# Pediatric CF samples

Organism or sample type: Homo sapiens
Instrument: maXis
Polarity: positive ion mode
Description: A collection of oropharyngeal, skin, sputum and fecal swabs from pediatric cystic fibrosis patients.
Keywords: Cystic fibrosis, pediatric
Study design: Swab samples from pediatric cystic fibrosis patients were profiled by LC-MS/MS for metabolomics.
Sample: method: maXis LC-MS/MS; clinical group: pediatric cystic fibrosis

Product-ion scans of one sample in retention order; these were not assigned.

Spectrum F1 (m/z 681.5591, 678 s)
153.0874 3
209.1140 4
223.1288 4
243.0996 2
267.1608 2
279.1579 4
283.2622 3
284.2612 5
297.1672 2
337.1014 48
338.1044 14
339.1097 3
361.2324 7
365.1336 100
366.1377 27
367.1426 6
401.2274 8
678.5373 2
679.5453 11
681.5606 42

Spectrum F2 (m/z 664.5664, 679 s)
133.0856 2
135.1103 3
147.1129 3
161.1320 2
227.1967 100
228.2025 14
229.2094 3
343.2159 2
365.1398 5
383.2106 3
383.3163 3
605.4631 5
606.4703 2
661.4667 3
661.5037 2

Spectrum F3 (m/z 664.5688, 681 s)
227.1980 100
228.2016 19
311.2915 4
325.1947 3
365.1310 5
605.4686 3

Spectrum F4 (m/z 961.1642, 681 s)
117.0894 13
175.1296 19
185.1127 7
186.1239 11
215.1427 24
233.1738 20
244.1628 10
273.1819 12
273.2100 8
302.2015 9
302.7048 10
311.2162 13
331.2259 9
387.2289 11
425.3179 11
445.2844 7
447.2959 7
487.3456 7
503.3126 13
505.3331 11
534.3735 8
563.3774 20
620.4075 7
623.4241 7
677.4500 8
679.4582 19
737.5004 12
795.5400 20
853.5868 15
957.6210 8
957.6982 15
957.7731 7
958.1886 46
958.6851 65
959.1970 32
961.1650 100

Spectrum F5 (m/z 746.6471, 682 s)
120.9596 8
176.1357 6
177.1059 4
218.9129 4
309.2755 100
310.2822 25
311.2912 5
335.2895 8
337.1067 5
342.7147 6
351.2268 4
357.4400 4
371.2700 4
380.2415 5
390.2632 5
397.3860 4
409.2667 9
438.2924 6
447.2928 8
467.2984 6
468.3062 6
487.3203 5
496.3351 6
525.3562 6
525.8607 8
547.4168 4
605.5013 5
621.4119 4
632.4256 4
641.4412 4
737.4908 7
743.5289 5
743.5812 6
744.5492 5
744.5999 5
744.8392 33

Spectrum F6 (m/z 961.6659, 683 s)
99.0752 9
117.0877 22
157.1207 31
175.1318 22
233.1733 16
273.1830 21
279.1640 9
291.2138 13
293.2045 16
302.2080 22
302.7092 12
331.2303 12
337.0998 9
389.2704 15
418.7965 8
465.3462 10
505.3375 17
506.3257 11
561.3591 10
563.3625 8
622.4254 8
679.4557 9
680.4706 11
737.5099 20
738.4963 9
795.5541 10
853.5837 12
911.6367 9
957.6735 9
958.1793 59
958.6877 100
958.7791 9
959.1837 50
959.6836 38
960.1544 21
961.6654 83

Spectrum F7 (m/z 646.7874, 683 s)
115.0692 13
117.0874 23
137.1033 7
157.0984 8
157.1163 12
175.1302 32
186.1191 13
197.1070 6
215.1440 19
233.1707 29
234.1752 6
244.1628 12
255.1518 7
264.1838 6
273.1813 14
291.2130 8
302.2042 10
313.1940 6
337.1035 100
338.1132 6
371.2390 9
387.2341 8
389.2524 20
390.2451 8
409.2644 7
438.2850 10
438.7852 15
447.2943 29
448.2952 10
496.3238 6
503.3208 7
505.3340 28
506.3369 10
563.3755 17
621.4176 17
644.5000 6

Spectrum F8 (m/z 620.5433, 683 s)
119.0800 3
157.0972 2
211.0849 3
223.1433 2
227.1987 100
228.2009 19
305.1599 2
307.1877 10
319.1790 5
325.1995 2
421.3827 2
471.3725 3
617.4553 3
618.4908 7

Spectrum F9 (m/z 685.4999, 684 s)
121.0937 3
126.0989 3
127.0779 3
147.0135 3
149.0931 3
177.1284 3
193.1144 3
205.1231 3
208.1353 4
262.1424 3
275.1589 7
277.2103 3
283.2623 3
330.2427 3
337.0978 6
339.3219 3
340.0972 3
344.2293 3
361.2424 4
369.2318 4
401.2278 100
402.2293 12
403.2423 9
429.2410 3
433.0075 3
445.2198 4
481.2628 3
512.4003 4
599.4698 4
625.4775 7
681.5640 13
682.4954 3
682.5649 44
683.4882 9
683.5600 25
685.5022 46

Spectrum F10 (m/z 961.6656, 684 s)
115.0700 20
117.0878 17
118.0900 11
157.1196 36
159.1338 14
175.1290 10
215.1405 24
233.1716 18
251.1873 11
273.1962 15
291.2162 25
302.7101 14
331.2298 17
331.7301 10
360.2423 9
389.2656 12
447.3025 20
503.3097 11
505.3376 15
505.8568 8
563.3790 17
621.4125 30
622.4083 8
679.4509 12
737.5043 19
738.4943 10
795.5336 9
796.5530 13
853.5798 12
911.6122 12
957.7227 12
958.1861 51
958.6955 100
959.1908 53
959.6921 52
961.6663 71

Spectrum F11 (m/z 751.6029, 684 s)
117.0841 5
135.1122 6
145.1045 5
147.1195 7
149.0540 5
173.1253 6
175.1325 5
184.2063 7
227.1944 28
227.2258 6
228.1995 10
233.1519 5
249.1367 5
259.1623 5
291.1946 5
293.1638 8
307.1873 5
309.2729 12
310.2768 20
311.2881 8
315.2978 5
340.2843 7
387.2902 6
441.3267 5
443.3380 6
461.3357 8
467.2747 13
469.2946 9
547.3491 6
558.3909 5
747.5513 8
747.6720 5
748.5742 9
748.6096 15
749.5930 13
751.6041 100

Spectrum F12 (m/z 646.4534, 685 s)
99.0772 19
101.0927 15
115.0724 39
117.0874 87
157.0972 26
157.1195 34
175.1293 78
185.1131 17
186.1214 31
233.1729 59
234.1712 15
273.1903 28
291.2142 35
331.2038 22
337.1004 83
349.2516 20
380.2450 27
380.7549 18
389.2492 61
409.2658 39
429.2759 19
447.2914 100
448.2875 15
467.3115 23
497.3466 21
503.3178 35
505.3339 93
506.3427 20
554.3715 21
563.3789 85
564.3737 21
619.4026 24
621.4167 58
622.4188 15
643.4868 23
644.4832 15

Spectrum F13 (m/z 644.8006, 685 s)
99.0769 25
115.0694 39
117.0869 100
157.1196 60
175.1322 91
186.1204 50
197.1113 36
215.1463 28
233.1691 73
244.1643 36
255.1483 18
313.1911 23
331.2090 35
380.2547 16
380.7455 32
387.2379 17
388.2468 20
389.2536 72
390.2535 24
409.2632 39
409.7773 16
438.2890 30
445.2810 16
447.2913 75
448.2937 18
467.3003 40
467.8083 22
504.3316 18
505.3324 67
506.3366 41
516.3466 20
525.3356 18
563.3737 69
619.3944 30
621.4149 98
622.4263 18

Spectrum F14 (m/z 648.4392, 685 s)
117.0884 7
175.1285 4
186.1225 4
244.1680 2
273.1825 3
337.1024 100
338.1041 12
371.2358 3
380.2444 3
380.7447 2
389.2463 5
409.2690 2
438.2834 6
447.2899 4
448.2974 3
503.3197 2
505.3323 7
525.3595 2
525.8496 2
563.3735 3
621.4196 6
645.4687 2
648.4377 11

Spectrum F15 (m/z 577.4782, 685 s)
111.0357 5
121.0982 6
123.0399 6
133.0992 9
138.0967 6
156.1202 4
161.1281 5
163.0911 5
165.0950 5
179.1805 6
183.0962 12
211.9993 8
219.0002 4
227.1989 77
228.2061 11
255.2296 7
259.2072 6
261.1029 7
263.1578 7
269.2514 4
271.1951 5
277.1722 5
287.2028 4
289.1878 4
290.1787 5
319.2281 21
320.2283 7
321.2372 20
337.1015 20
338.1021 5
365.1387 13
391.3787 4
434.3394 5
443.3445 5
575.4644 32
577.4771 100

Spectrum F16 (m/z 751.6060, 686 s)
102.0765 9
133.0838 9
141.1205 8
143.0802 8
167.0530 8
182.0203 9
184.0730 11
190.0955 9
217.0862 7
227.1997 34
228.1979 9
258.2316 8
263.1914 7
269.2418 12
274.9372 9
291.1957 11
310.2751 14
311.2856 8
351.2295 9
361.2578 9
373.1938 8
390.2708 8
390.9322 8
396.2603 7
398.3310 8
413.2940 14
440.3388 9
445.7532 10
525.3525 9
629.4636 8
670.5137 8
693.3787 8
705.4984 9
747.5378 10
749.5887 12
751.6001 100

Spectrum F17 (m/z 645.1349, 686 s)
115.0702 41
117.0857 82
157.0995 25
157.1181 31
175.1302 84
186.1215 44
214.1342 20
215.1404 25
233.1728 97
234.1747 17
244.1610 24
273.1765 17
289.2015 19
291.2113 33
302.2082 24
313.1961 37
331.2070 28
371.2374 17
380.2431 20
389.2495 100
409.7748 21
438.2843 43
447.2892 82
448.2967 28
467.3074 47
487.3222 19
503.3174 29
505.3331 98
506.3362 25
561.3569 19
563.3779 61
564.3857 23
619.3942 25
621.4166 82
622.4194 17
643.4838 25

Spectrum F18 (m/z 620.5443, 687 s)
153.0843 3
167.1075 2
227.1974 100
228.2021 16
307.1850 5
319.1852 10
320.1862 6
333.2011 2
617.4700 3
618.4895 4
620.5367 7

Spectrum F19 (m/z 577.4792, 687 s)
133.0934 4
139.0652 6
145.0947 4
159.1098 4
167.0528 4
175.1507 4
176.1017 4
183.1720 4
199.1485 4
227.1977 100
228.2042 22
233.1092 3
235.1107 4
242.1570 4
251.1126 5
259.1814 4
261.1061 4
263.1577 4
264.2638 3
266.3156 4
290.1834 4
307.2612 4
313.3116 4
319.2239 16
321.2391 5
326.2083 4
337.1018 23
338.1118 6
361.2958 4
365.1328 14
366.1439 4
482.2573 5
570.7715 4
575.3971 6
575.4679 30
577.4714 33

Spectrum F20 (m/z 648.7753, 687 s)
117.0883 3
175.1303 4
186.1202 3
273.1822 3
313.1976 3
337.1027 100
338.1068 13
371.2386 2
389.2464 6
409.2640 3
438.2840 3
438.7856 4
447.2907 7
448.2973 2
467.3042 3
496.3301 2
505.3351 6
563.3749 5
621.4216 6
622.4161 4
648.7733 12

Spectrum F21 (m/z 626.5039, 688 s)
121.1029 4
124.0847 3
133.0977 6
137.0895 3
149.0948 6
151.1079 3
167.0994 4
169.0830 7
177.1002 3
183.0967 4
195.0971 14
209.1160 4
211.0899 3
213.1152 3
216.9187 4
226.9533 3
228.2020 3
259.1617 3
277.1812 6
279.1974 3
283.1477 3
295.1852 5
315.1629 3
317.1678 53
323.2545 4
327.2265 5
327.2519 4
341.1729 3
343.2231 14
344.2199 4
345.1963 4
365.1360 4
409.2597 3
527.3927 3
569.4451 3
626.5009 100

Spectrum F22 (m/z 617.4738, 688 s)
95.0800 3
98.0673 2
117.0868 3
119.0772 2
133.0791 5
133.0991 3
177.1070 2
191.1836 2
209.1499 2
221.1389 3
227.1977 100
227.2883 2
228.2013 7
255.2265 2
283.2643 3
285.2531 2
303.1541 4
304.1871 2
305.1749 4
307.1832 14
309.2748 8
311.3020 3
319.1857 27
320.1917 5
331.2047 5
333.1972 2
334.2113 3
360.2164 2
471.3861 4
577.4127 3
615.4807 7
615.5764 2

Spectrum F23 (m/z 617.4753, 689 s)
95.0785 2
120.0705 3
125.1297 3
149.0910 3
151.1125 2
156.0993 3
164.9553 2
207.2048 3
213.1589 2
223.1598 2
227.1596 3
227.1982 100
227.2342 6
228.1979 6
265.2440 2
286.7983 2
307.1831 11
308.1900 3
309.2758 15
311.3001 3
319.1848 28
320.1925 9
329.2130 2
333.2003 4
333.3582 2
337.2346 2
342.9953 2
343.2195 2
411.3619 2
471.3748 3
473.3852 3
614.4792 3
615.4572 5
615.5749 2
617.4713 6

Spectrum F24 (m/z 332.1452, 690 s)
91.0506 10
105.0298 47
106.0328 9
149.0548 100
150.0597 18
231.1262 4
290.0911 6

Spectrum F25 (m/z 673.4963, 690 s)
93.0649 3
119.0795 3
133.0811 3
156.1001 3
158.9585 4
161.0920 4
177.1150 3
221.0737 3
239.2331 3
283.2605 100
283.3530 3
284.2632 13
289.2706 3
309.2707 3
361.2218 3
365.1333 3
387.2440 8
389.2267 19
389.3289 3
390.2466 4
391.2384 3
521.3670 3
529.8946 3
603.3901 3
605.4719 8
606.4678 4
611.5108 3
648.1092 7
648.4457 7
648.7871 3
649.1037 3
669.5165 7
670.5267 42
670.8578 3
671.4398 6
671.5333 36

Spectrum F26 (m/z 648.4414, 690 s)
99.0741 2
115.0723 4
117.0871 7
157.1212 4
175.1289 3
186.1203 5
233.1700 5
291.2130 2
313.1979 4
331.2083 3
337.1034 100
338.1064 12
351.2299 2
380.2451 4
389.2511 7
409.2631 4
438.2878 7
438.7872 2
447.2907 10
448.2955 4
467.3071 3
467.8093 2
496.3271 3
505.3300 9
506.3318 3
525.3508 2
563.3723 9
621.4208 5
648.4397 21

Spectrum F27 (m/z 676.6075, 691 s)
283.2603 65
284.2665 9
285.2755 3
325.2818 2
337.1042 60
338.1079 4
365.1349 100
366.1383 16
389.2341 3
391.2429 3
673.4996 7
674.5116 3
676.6176 2

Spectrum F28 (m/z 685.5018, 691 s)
81.0678 6
96.0874 7
97.0735 8
131.0781 5
153.0831 12
161.1269 6
167.0509 6
177.1293 6
183.0599 6
187.1425 7
280.2607 7
287.1647 5
298.1748 6
299.1417 6
307.2532 11
357.1980 6
361.2361 5
365.1372 13
368.1459 17
375.2415 6
385.3892 6
386.2395 5
399.2014 6
401.2271 40
402.2314 6
403.2418 7
404.2428 7
425.3664 6
429.2668 10
438.3546 6
440.3344 6
681.5638 38
682.5648 100
683.4751 6
683.5646 28
685.4993 38

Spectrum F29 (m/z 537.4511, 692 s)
95.0806 5
159.1225 9
162.9958 8
190.0177 5
197.1496 6
227.1955 8
239.2353 7
243.9404 5
262.2504 5
263.0258 6
264.2612 6
283.2714 8
289.1257 6
299.1142 8
337.1017 9
345.2397 6
518.0576 6
535.4247 5
537.4473 100

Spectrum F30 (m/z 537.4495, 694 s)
93.0653 6
109.0597 10
147.0074 8
175.0362 7
185.1895 6
230.9884 5
262.2457 19
263.2540 5
266.1394 6
281.2084 6
282.2643 6
299.0564 5
344.9731 8
359.2148 5
534.3553 9
535.4230 7
535.4734 5
537.4436 100
